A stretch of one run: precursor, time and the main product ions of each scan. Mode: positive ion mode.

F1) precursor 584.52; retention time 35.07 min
157.086 / 5 | 227.200 / 3 | 256.263 / 6 | 283.262 / 3 | 302.245 / 11 | 303.248 / 3 | 304.261 / 100 | 305.265 / 14

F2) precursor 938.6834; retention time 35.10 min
157.122 / 16 | 175.133 / 27 | 184.026 / 9 | 188.022 / 7 | 195.084 / 23 | 198.043 / 6 | 233.175 / 8 | 304.260 / 6 | 320.257 / 5 | 338.201 / 9 | 340.194 / 5 | 353.209 / 7 | 354.209 / 13 | 372.176 / 18 | 373.175 / 19 | 374.174 / 28 | 375.176 / 8 | 389.162 / 9 | 401.266 / 7 | 416.146 / 11 | 429.233 / 100 | 430.236 / 33 | 431.235 / 9 | 525.179 / 11 | 526.184 / 7 | 581.242 / 16 | 582.248 / 14 | 659.287 / 78

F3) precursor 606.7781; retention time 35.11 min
133.086 / 15 | 135.117 / 7 | 149.023 / 56 | 149.132 / 4 | 150.026 / 4 | 157.122 / 21 | 169.026 / 4 | 171.138 / 3 | 174.992 / 71 | 175.133 / 42 | 177.055 / 20 | 199.168 / 8 | 233.174 / 13 | 251.000 / 19 | 256.264 / 4 | 265.252 / 4 | 282.279 / 12 | 283.261 / 24 | 304.261 / 10 | 309.279 / 100 | 310.282 / 15 | 320.256 / 10 | 325.237 / 4 | 325.269 / 15 | 327.229 / 4 | 329.172 / 4 | 353.267 / 8 | 354.208 / 4

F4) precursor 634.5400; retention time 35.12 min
133.086 / 7 | 149.023 / 71 | 150.027 / 8 | 157.122 / 25 | 175.133 / 55 | 176.136 / 7 | 177.164 / 12 | 233.175 / 21 | 239.107 / 10 | 245.226 / 7 | 256.263 / 23 | 263.236 / 10 | 280.263 / 8 | 282.279 / 8 | 302.246 / 8 | 304.261 / 72 | 305.265 / 14 | 309.278 / 21 | 318.240 / 10 | 320.256 / 28 | 353.266 / 100 | 354.267 / 19 | 357.202 / 11 | 447.293 / 9 | 505.331 / 9 | 563.373 / 9 | 581.246 / 9 | 621.417 / 7

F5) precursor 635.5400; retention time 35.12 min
147.117 / 5 | 149.023 / 47 | 157.122 / 19 | 175.133 / 45 | 177.164 / 5 | 233.175 / 21 | 239.107 / 9 | 256.263 / 13 | 263.236 / 6 | 282.279 / 5 | 304.261 / 35 | 305.266 / 9 | 309.279 / 10 | 318.240 / 6 | 320.256 / 100 | 337.024 / 23 | 353.214 / 4 | 353.265 / 47 | 354.210 / 9 | 354.268 / 14 | 357.204 / 7 | 367.268 / 4 | 393.086 / 24 | 447.293 / 4 | 469.117 / 16 | 505.332 / 5 | 525.180 / 62 | 581.243 / 58

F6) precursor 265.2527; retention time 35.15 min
55.055 / 27 | 57.071 / 32 | 67.055 / 50 | 69.071 / 73 | 71.086 / 21 | 79.055 / 14 | 81.071 / 92 | 83.086 / 66 | 85.102 / 15 | 93.071 / 30 | 95.086 / 100 | 97.065 / 18 | 97.102 / 63 | 98.985 / 14 | 107.086 / 25 | 109.102 / 61 | 111.081 / 14 | 111.117 / 22 | 121.101 / 43 | 123.117 / 28 | 135.117 / 37 | 137.133 / 14 | 146.974 / 18 | 149.133 / 21 | 164.984 / 27 | 207.032 / 19 | 247.242 / 13 | 265.252 / 24

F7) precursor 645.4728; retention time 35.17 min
149.023 / 9 | 157.122 / 48 | 159.138 / 7 | 171.039 / 4 | 174.072 / 4 | 175.133 / 100 | 176.136 / 8 | 183.045 / 4 | 221.885 / 6 | 233.174 / 26 | 274.225 / 6 | 282.280 / 7 | 320.255 / 7 | 365.267 / 11 | 366.267 / 8 | 389.252 / 8

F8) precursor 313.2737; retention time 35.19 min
55.055 / 15 | 57.034 / 31 | 57.071 / 98 | 67.055 / 49 | 69.071 / 50 | 71.086 / 79 | 81.071 / 82 | 83.086 / 49 | 85.065 / 12 | 85.102 / 52 | 91.055 / 27 | 93.070 / 27 | 95.086 / 100 | 97.102 / 36 | 107.086 / 33 | 109.102 / 67 | 111.117 / 13 | 121.101 / 35 | 123.117 / 35 | 125.096 / 13 | 133.102 / 14 | 135.117 / 26 | 137.133 / 13 | 147.117 / 14 | 149.133 / 19 | 161.133 / 12 | 256.263 / 13 | 313.273 / 12

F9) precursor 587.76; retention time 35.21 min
149.023 / 20 | 175.132 / 3 | 177.055 / 6 | 256.263 / 15 | 257.266 / 2 | 259.242 / 5 | 304.261 / 100 | 305.265 / 36 | 306.268 / 2

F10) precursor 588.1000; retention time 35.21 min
149.023 / 26 | 157.086 / 3 | 157.122 / 5 | 175.133 / 7 | 177.054 / 7 | 256.264 / 21 | 257.266 / 5 | 259.242 / 4 | 304.261 / 100 | 305.265 / 41 | 306.267 / 4 | 308.293 / 3 | 309.203 / 18

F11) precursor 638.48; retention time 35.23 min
147.117 / 5 | 157.122 / 9 | 175.133 / 17 | 233.175 / 9 | 239.106 / 4 | 245.078 / 15 | 320.256 / 100 | 321.260 / 22 | 337.023 / 31 | 338.026 / 4 | 354.213 / 5 | 357.203 / 75 | 358.205 / 17 | 389.250 / 7 | 393.086 / 30 | 394.089 / 7 | 447.293 / 10 | 469.117 / 20 | 470.120 / 5 | 505.336 / 10 | 525.180 / 63 | 526.183 / 20 | 527.185 / 4 | 563.374 / 9 | 581.243 / 49 | 582.246 / 22 | 583.247 / 5 | 621.415 / 9

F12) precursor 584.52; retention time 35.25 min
157.086 / 2 | 227.200 / 3 | 256.263 / 9 | 259.242 / 2 | 282.279 / 2 | 283.262 / 4 | 302.245 / 13 | 303.248 / 4 | 304.261 / 100 | 305.265 / 16

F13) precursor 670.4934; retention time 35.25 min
149.023 / 23 | 157.122 / 27 | 171.138 / 12 | 175.133 / 59 | 176.136 / 7 | 199.169 / 11 | 227.201 / 54 | 233.175 / 22 | 264.065 / 8 | 283.263 / 100 | 284.266 / 23 | 285.009 / 9 | 299.061 / 15 | 320.256 / 16 | 339.250 / 23 | 353.266 / 21 | 354.208 / 8 | 355.068 / 7 | 359.029 / 16 | 360.029 / 13 | 361.026 / 11 | 362.139 / 12 | 375.199 / 9 | 445.211 / 8 | 447.293 / 9 | 505.335 / 9 | 563.376 / 8 | 621.417 / 8

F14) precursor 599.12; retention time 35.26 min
135.117 / 4 | 149.133 / 4 | 157.122 / 4 | 163.149 / 2 | 175.133 / 10 | 233.175 / 4 | 247.242 / 7 | 255.232 / 3 | 256.263 / 6 | 265.252 / 5 | 282.279 / 11 | 299.062 / 3 | 299.257 / 3 | 318.240 / 23 | 319.244 / 5 | 320.256 / 100 | 321.264 / 3 | 354.209 / 2 | 505.334 / 2 | 563.377 / 2

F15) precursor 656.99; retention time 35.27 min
157.122 / 39 | 159.138 / 8 | 175.133 / 100 | 176.136 / 10 | 227.200 / 14 | 233.175 / 47 | 234.177 / 4 | 245.226 / 8 | 251.185 / 8 | 263.236 / 15 | 280.262 / 11 | 313.196 / 5 | 320.255 / 8 | 331.208 / 9 | 367.269 / 10 | 375.199 / 13 | 389.251 / 23 | 401.266 / 5 | 429.232 / 11 | 447.292 / 30 | 505.335 / 24 | 525.177 / 15 | 526.187 / 9 | 563.374 / 24 | 581.242 / 20 | 582.246 / 21 | 583.250 / 8 | 621.418 / 36

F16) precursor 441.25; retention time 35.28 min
95.086 / 4 | 97.102 / 2 | 109.101 / 3 | 113.060 / 2 | 133.086 / 2 | 157.084 / 3 | 158.154 / 2 | 301.252 / 4 | 335.190 / 7 | 336.196 / 4 | 340.321 / 2 | 352.188 / 6 | 353.210 / 6 | 354.209 / 100 | 355.212 / 23 | 356.213 / 3 | 382.204 / 24 | 383.207 / 7

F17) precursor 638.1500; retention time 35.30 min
157.122 / 21 | 175.133 / 50 | 233.174 / 22 | 239.107 / 13 | 245.078 / 17 | 256.264 / 7 | 282.279 / 9 | 283.261 / 8 | 304.261 / 7 | 320.256 / 100 | 321.260 / 21 | 337.023 / 32 | 353.265 / 16 | 354.209 / 9 | 354.269 / 16 | 357.203 / 96 | 358.205 / 24 | 389.250 / 12 | 393.086 / 31 | 447.293 / 17 | 469.117 / 22 | 505.334 / 17 | 525.180 / 60 | 526.183 / 19 | 563.376 / 16 | 581.242 / 52 | 582.245 / 19 | 621.416 / 16

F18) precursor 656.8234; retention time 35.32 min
157.122 / 35 | 159.138 / 7 | 175.133 / 100 | 176.136 / 9 | 177.164 / 5 | 215.165 / 4 | 227.201 / 4 | 233.175 / 44 | 234.176 / 5 | 245.227 / 6 | 263.236 / 17 | 280.262 / 5 | 291.217 / 4 | 331.209 / 5 | 367.269 / 8 | 375.197 / 9 | 389.250 / 22 | 392.346 / 4 | 429.234 / 7 | 447.292 / 21 | 505.333 / 23 | 525.177 / 7 | 526.181 / 7 | 563.376 / 28 | 581.246 / 16 | 582.247 / 19 | 620.034 / 4 | 621.418 / 25

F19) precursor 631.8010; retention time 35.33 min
149.023 / 34 | 157.122 / 15 | 159.137 / 3 | 175.133 / 34 | 233.175 / 12 | 247.242 / 3 | 256.263 / 5 | 265.253 / 2 | 282.279 / 11 | 283.283 / 2 | 299.060 / 2 | 302.244 / 13 | 303.247 / 2 | 304.261 / 42 | 313.273 / 5 | 349.266 / 2 | 353.266 / 100 | 621.414 / 2

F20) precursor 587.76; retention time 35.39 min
149.023 / 19 | 157.086 / 3 | 175.133 / 5 | 177.055 / 4 | 256.263 / 88 | 257.267 / 18 | 259.242 / 9 | 304.261 / 100 | 305.265 / 33 | 306.269 / 2 | 309.202 / 2 | 313.273 / 5

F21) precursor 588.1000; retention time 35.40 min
149.023 / 18 | 157.122 / 6 | 175.133 / 7 | 177.055 / 6 | 256.263 / 100 | 257.267 / 19 | 259.242 / 10 | 304.261 / 99 | 305.265 / 40 | 306.267 / 6 | 308.092 / 2 | 309.204 / 19

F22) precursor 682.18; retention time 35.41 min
149.023 / 3 | 313.274 / 3 | 314.277 / 3 | 353.266 / 100 | 354.269 / 13 | 401.266 / 16 | 402.269 / 5 | 403.281 / 5

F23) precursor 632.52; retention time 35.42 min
149.023 / 14 | 157.122 / 4 | 175.133 / 9 | 233.175 / 5 | 282.279 / 3 | 283.282 / 2 | 302.245 / 9 | 304.261 / 33 | 353.266 / 100

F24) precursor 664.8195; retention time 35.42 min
157.123 / 31 | 159.138 / 6 | 175.133 / 66 | 176.136 / 7 | 233.174 / 21 | 247.241 / 5 | 282.280 / 5 | 285.010 / 5 | 299.061 / 5 | 299.256 / 6 | 313.273 / 29 | 331.210 / 5 | 352.193 / 15 | 353.210 / 7 | 354.209 / 100 | 355.212 / 18 | 357.261 / 12 | 359.029 / 6 | 380.246 / 5 | 383.205 / 5 | 383.276 / 5 | 389.249 / 15 | 447.291 / 22 | 505.335 / 16 | 563.378 / 19 | 592.436 / 47 | 593.444 / 29 | 621.416 / 21

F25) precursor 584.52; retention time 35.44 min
157.086 / 5 | 227.201 / 6 | 256.263 / 60 | 259.241 / 3 | 282.279 / 3 | 283.262 / 8 | 284.266 / 2 | 302.245 / 13 | 303.249 / 3 | 304.261 / 100 | 305.265 / 15

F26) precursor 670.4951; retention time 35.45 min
149.024 / 8 | 157.122 / 50 | 158.126 / 4 | 159.138 / 9 | 171.138 / 4 | 173.117 / 4 | 175.133 / 100 | 176.137 / 13 | 227.201 / 27 | 233.175 / 43 | 234.178 / 9 | 283.263 / 46 | 284.266 / 11 | 291.216 / 10 | 309.226 / 5 | 313.274 / 8 | 339.251 / 21 | 340.254 / 4 | 353.265 / 22 | 354.267 / 4 | 362.138 / 3 | 389.254 / 4 | 429.233 / 4 | 445.214 / 3 | 447.290 / 4 | 505.333 / 5 | 563.375 / 4 | 621.417 / 8

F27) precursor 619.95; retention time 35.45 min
133.086 / 7 | 135.081 / 16 | 149.023 / 23 | 157.122 / 16 | 175.133 / 26 | 179.107 / 9 | 233.174 / 13 | 239.106 / 100 | 240.110 / 22 | 245.226 / 7 | 256.263 / 9 | 263.236 / 8 | 280.263 / 6 | 281.153 / 13 | 295.169 / 19 | 296.174 / 7 | 299.062 / 8 | 302.244 / 7 | 304.260 / 22 | 313.273 / 8 | 318.920 / 11 | 320.256 / 33 | 321.259 / 9 | 339.250 / 59 | 339.286 / 11 | 340.252 / 10 | 357.261 / 8 | 447.292 / 8

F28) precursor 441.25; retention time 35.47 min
95.086 / 5 | 97.102 / 2 | 109.102 / 3 | 113.060 / 3 | 133.086 / 3 | 157.084 / 3 | 158.154 / 2 | 301.252 / 2 | 334.181 / 2 | 335.190 / 5 | 336.195 / 3 | 340.322 / 2 | 352.189 / 8 | 353.209 / 6 | 354.209 / 100 | 355.212 / 24 | 356.213 / 3 | 382.204 / 24 | 383.207 / 7

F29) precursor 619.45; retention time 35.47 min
133.086 / 10 | 135.081 / 14 | 149.023 / 48 | 150.027 / 13 | 157.122 / 23 | 175.133 / 40 | 233.175 / 18 | 239.106 / 100 | 240.110 / 19 | 245.227 / 14 | 256.263 / 12 | 263.237 / 14 | 280.262 / 10 | 281.153 / 14 | 295.169 / 21 | 304.261 / 24 | 313.274 / 8 | 318.920 / 10 | 320.256 / 51 | 321.259 / 11 | 336.250 / 11 | 339.250 / 60 | 339.287 / 10 | 340.253 / 11 | 357.260 / 8 | 447.290 / 9 | 505.333 / 9 | 563.377 / 12

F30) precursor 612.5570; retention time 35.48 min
57.034 / 22 | 57.071 / 43 | 59.050 / 100 | 67.055 / 18 | 69.071 / 72 | 71.086 / 42 | 81.071 / 52 | 83.086 / 83 | 85.102 / 22 | 95.086 / 58 | 97.065 / 27 | 97.102 / 79 | 98.985 / 18 | 100.076 / 26 | 107.086 / 19 | 109.102 / 37 | 111.081 / 26 | 111.117 / 44 | 114.092 / 29 | 121.102 / 35 | 123.117 / 21 | 125.096 / 19 | 128.107 / 21 | 135.117 / 45 | 149.133 / 34 | 247.242 / 32 | 265.252 / 21 | 282.279 / 27

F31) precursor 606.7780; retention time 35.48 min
133.086 / 16 | 135.117 / 4 | 149.023 / 24 | 149.133 / 5 | 157.122 / 17 | 174.992 / 72 | 175.133 / 36 | 177.055 / 8 | 199.169 / 3 | 233.175 / 12 | 245.226 / 7 | 247.243 / 8 | 251.000 / 22 | 256.264 / 9 | 282.278 / 11 | 283.263 / 25 | 304.261 / 9 | 309.278 / 73 | 310.282 / 14 | 313.273 / 3 | 320.256 / 9 | 325.271 / 9 | 327.229 / 4 | 329.174 / 3 | 353.266 / 100 | 354.269 / 14 | 505.410 / 4 | 564.490 / 5

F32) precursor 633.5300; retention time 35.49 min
149.023 / 5 | 175.133 / 4 | 302.245 / 7 | 304.261 / 30 | 305.265 / 5 | 353.266 / 100 | 354.269 / 17

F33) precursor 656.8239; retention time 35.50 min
149.023 / 10 | 157.122 / 38 | 159.138 / 9 | 175.133 / 100 | 176.136 / 11 | 227.200 / 8 | 231.142 / 9 | 233.175 / 50 | 245.227 / 12 | 263.236 / 11 | 280.263 / 12 | 291.216 / 10 | 313.200 / 8 | 313.273 / 10 | 329.173 / 15 | 350.257 / 10 | 367.268 / 9 | 375.198 / 8 | 389.250 / 25 | 429.231 / 9 | 447.293 / 28 | 505.334 / 29 | 526.184 / 12 | 563.376 / 25 | 581.242 / 9 | 582.246 / 21 | 583.250 / 8 | 621.419 / 28

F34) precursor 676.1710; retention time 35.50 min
157.122 / 5 | 175.133 / 12 | 177.163 / 2 | 221.226 / 3 | 233.175 / 5 | 239.237 / 30 | 257.247 / 7 | 259.242 / 2 | 313.273 / 100 | 389.249 / 3 | 447.292 / 4 | 505.334 / 5 | 563.377 / 4 | 621.419 / 4

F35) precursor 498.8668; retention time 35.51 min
149.132 / 21 | 157.122 / 23 | 163.148 / 19 | 171.099 / 22 | 175.133 / 48 | 184.074 / 30 | 227.201 / 32 | 247.242 / 42 | 256.264 / 23 | 265.253 / 36 | 282.279 / 80 | 310.164 / 15 | 311.166 / 15 | 313.273 / 100 | 314.276 / 17 | 328.180 / 62 | 329.178 / 64 | 335.191 / 15 | 346.192 / 34 | 347.189 / 29 | 353.264 / 16 | 354.209 / 66 | 382.204 / 48 | 387.202 / 18 | 402.217 / 58 | 403.217 / 34 | 405.214 / 60 | 407.210 / 24

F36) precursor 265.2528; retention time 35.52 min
55.055 / 18 | 57.071 / 36 | 67.055 / 50 | 69.071 / 65 | 71.086 / 24 | 81.071 / 85 | 83.086 / 61 | 85.102 / 12 | 93.070 / 24 | 95.086 / 100 | 97.102 / 51 | 98.985 / 20 | 107.086 / 20 | 109.102 / 63 | 111.081 / 12 | 111.117 / 20 | 121.102 / 35 | 123.117 / 35 | 135.117 / 32 | 137.132 / 14 | 146.974 / 17 | 149.133 / 22 | 163.149 / 13 | 164.984 / 30 | 207.032 / 13 | 251.131 / 21 | 263.237 / 13 | 265.252 / 23

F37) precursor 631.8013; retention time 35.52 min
149.024 / 6 | 157.123 / 4 | 175.133 / 6 | 233.175 / 3 | 247.242 / 3 | 265.252 / 2 | 282.279 / 8 | 283.282 / 2 | 302.245 / 14 | 303.249 / 3 | 304.261 / 27 | 313.274 / 5 | 353.266 / 100 | 354.269 / 3

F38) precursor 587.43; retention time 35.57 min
149.023 / 5 | 256.263 / 100 | 257.267 / 22 | 304.261 / 38 | 305.265 / 11 | 306.268 / 2 | 313.274 / 3

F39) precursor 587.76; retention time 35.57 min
149.023 / 5 | 175.133 / 2 | 256.263 / 100 | 257.267 / 20 | 304.261 / 32 | 305.265 / 9

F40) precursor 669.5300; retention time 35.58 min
157.122 / 41 | 158.125 / 2 | 159.138 / 11 | 171.138 / 3 | 173.118 / 4 | 175.133 / 100 | 176.137 / 10 | 199.169 / 4 | 202.093 / 2 | 215.163 / 3 | 233.175 / 45 | 234.178 / 3 | 251.185 / 4 | 282.280 / 2 | 283.263 / 32 | 284.266 / 3 | 291.216 / 11 | 299.060 / 2 | 309.227 / 7 | 339.251 / 25 | 340.254 / 4 | 347.187 / 2 | 353.266 / 32 | 354.270 / 4 | 359.028 / 3 | 367.268 / 4 | 425.310 / 2

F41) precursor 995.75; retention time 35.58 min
239.237 / 4 | 256.076 / 5 | 282.279 / 4 | 308.141 / 11 | 310.159 / 49 | 311.164 / 20 | 313.273 / 100 | 314.277 / 21 | 329.177 / 45 | 330.181 / 9 | 335.190 / 6 | 342.149 / 7 | 347.188 / 15 | 352.191 / 8 | 354.209 / 37 | 355.214 / 8 | 358.217 / 7 | 384.198 / 5 | 385.203 / 14 | 402.207 / 18 | 403.213 / 10 | 405.214 / 5 | 567.407 / 7 | 592.439 / 68 | 593.442 / 29 | 594.445 / 5 | 623.433 / 6 | 640.438 / 7

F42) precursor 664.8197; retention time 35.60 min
157.122 / 41 | 159.137 / 8 | 175.133 / 100 | 176.136 / 12 | 179.806 / 5 | 186.135 / 5 | 233.174 / 36 | 239.236 / 8 | 282.278 / 8 | 299.258 / 13 | 313.273 / 82 | 314.277 / 30 | 328.179 / 10 | 329.178 / 8 | 352.190 / 8 | 353.202 / 6 | 354.208 / 93 | 355.210 / 13 | 357.259 / 8 | 367.269 / 7 | 387.203 / 8 | 402.216 / 28 | 405.213 / 9 | 416.448 / 8 | 592.441 / 45 | 593.441 / 15

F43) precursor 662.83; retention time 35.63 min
137.133 / 5 | 151.148 / 2 | 157.123 / 8 | 175.133 / 19 | 177.164 / 11 | 189.163 / 2 | 233.175 / 2 | 239.237 / 20 | 247.242 / 2 | 257.247 / 12 | 259.242 / 7 | 265.252 / 2 | 282.279 / 8 | 299.258 / 5 | 313.273 / 100 | 314.277 / 21 | 328.180 / 6 | 329.179 / 4 | 402.216 / 7 | 403.216 / 2

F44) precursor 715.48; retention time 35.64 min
177.164 / 5 | 185.998 / 7 | 198.034 / 7 | 212.049 / 13 | 226.065 / 17 | 227.200 / 8 | 240.081 / 21 | 254.096 / 18 | 257.248 / 8 | 266.169 / 5 | 268.112 / 15 | 283.263 / 13 | 308.143 / 21 | 309.148 / 9 | 310.159 / 79 | 311.164 / 39 | 312.170 / 10 | 313.273 / 100 | 314.277 / 26 | 329.177 / 90 | 330.180 / 20 | 347.188 / 38 | 348.191 / 9 | 358.214 / 8 | 385.200 / 11 | 402.210 / 9 | 403.215 / 12 | 419.118 / 8

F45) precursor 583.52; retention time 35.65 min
121.102 / 2 | 123.117 / 3 | 133.086 / 2 | 135.117 / 4 | 149.133 / 3 | 157.086 / 5 | 163.148 / 2 | 175.133 / 2 | 219.211 / 8 | 227.200 / 14 | 237.221 / 5 | 253.141 / 5 | 254.248 / 8 | 256.263 / 3 | 282.280 / 3 | 283.262 / 17 | 284.265 / 4 | 301.141 / 3 | 302.245 / 28 | 303.249 / 7 | 304.261 / 100 | 305.264 / 2 | 313.274 / 3

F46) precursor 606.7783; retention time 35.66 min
133.086 / 12 | 135.117 / 3 | 149.024 / 12 | 157.122 / 13 | 169.026 / 3 | 171.138 / 5 | 174.992 / 39 | 175.133 / 24 | 199.169 / 3 | 225.043 / 3 | 233.175 / 8 | 247.241 / 2 | 251.001 / 9 | 256.263 / 6 | 257.267 / 2 | 278.247 / 3 | 282.279 / 2 | 283.262 / 29 | 309.279 / 38 | 310.281 / 5 | 313.274 / 6 | 320.255 / 6 | 325.269 / 3 | 329.175 / 3 | 353.266 / 100 | 354.269 / 19 | 473.128 / 6 | 564.490 / 6

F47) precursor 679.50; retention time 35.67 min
171.138 / 12 | 175.133 / 3 | 221.227 / 3 | 227.201 / 15 | 231.143 / 2 | 239.237 / 31 | 240.240 / 6 | 257.247 / 7 | 313.274 / 100 | 314.277 / 23 | 315.280 / 3 | 350.258 / 3

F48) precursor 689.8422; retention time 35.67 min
149.023 / 17 | 157.122 / 7 | 175.133 / 17 | 233.174 / 7 | 238.025 / 8 | 239.237 / 18 | 241.021 / 10 | 257.247 / 7 | 310.159 / 14 | 311.165 / 8 | 313.274 / 100 | 314.277 / 24 | 320.256 / 30 | 321.259 / 12 | 328.181 / 12 | 329.178 / 26 | 330.180 / 6 | 347.189 / 9 | 357.203 / 27 | 358.206 / 16 | 385.204 / 7 | 387.204 / 10 | 402.217 / 31 | 403.216 / 23 | 405.215 / 35 | 406.218 / 7 | 407.210 / 14 | 461.241 / 11

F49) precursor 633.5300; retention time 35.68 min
149.023 / 2 | 302.245 / 8 | 304.261 / 29 | 305.264 / 5 | 353.266 / 100 | 354.269 / 18

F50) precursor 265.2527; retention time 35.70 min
55.055 / 15 | 57.071 / 30 | 67.055 / 49 | 69.071 / 56 | 71.086 / 24 | 79.055 / 12 | 81.070 / 85 | 83.086 / 55 | 85.102 / 14 | 93.070 / 26 | 95.086 / 100 | 97.102 / 46 | 98.985 / 17 | 107.086 / 29 | 109.102 / 64 | 111.117 / 23 | 121.101 / 30 | 123.117 / 29 | 135.117 / 30 | 137.133 / 12 | 146.974 / 12 | 149.132 / 19 | 163.148 / 13 | 164.984 / 20 | 207.031 / 13 | 247.243 / 14 | 263.236 / 13 | 265.252 / 20

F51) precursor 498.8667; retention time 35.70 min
149.132 / 15 | 157.122 / 32 | 171.099 / 28 | 175.133 / 76 | 184.074 / 25 | 227.201 / 16 | 233.174 / 24 | 238.024 / 16 | 239.236 / 10 | 247.242 / 39 | 265.252 / 34 | 282.279 / 58 | 310.166 / 22 | 311.167 / 9 | 313.274 / 100 | 314.276 / 24 | 328.180 / 66 | 329.177 / 52 | 331.177 / 8 | 346.191 / 32 | 347.189 / 23 | 353.266 / 26 | 354.208 / 29 | 382.203 / 30 | 402.216 / 42 | 403.216 / 32 | 405.214 / 57 | 406.215 / 10

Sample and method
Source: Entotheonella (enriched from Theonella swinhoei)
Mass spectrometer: Q Exactive
Study: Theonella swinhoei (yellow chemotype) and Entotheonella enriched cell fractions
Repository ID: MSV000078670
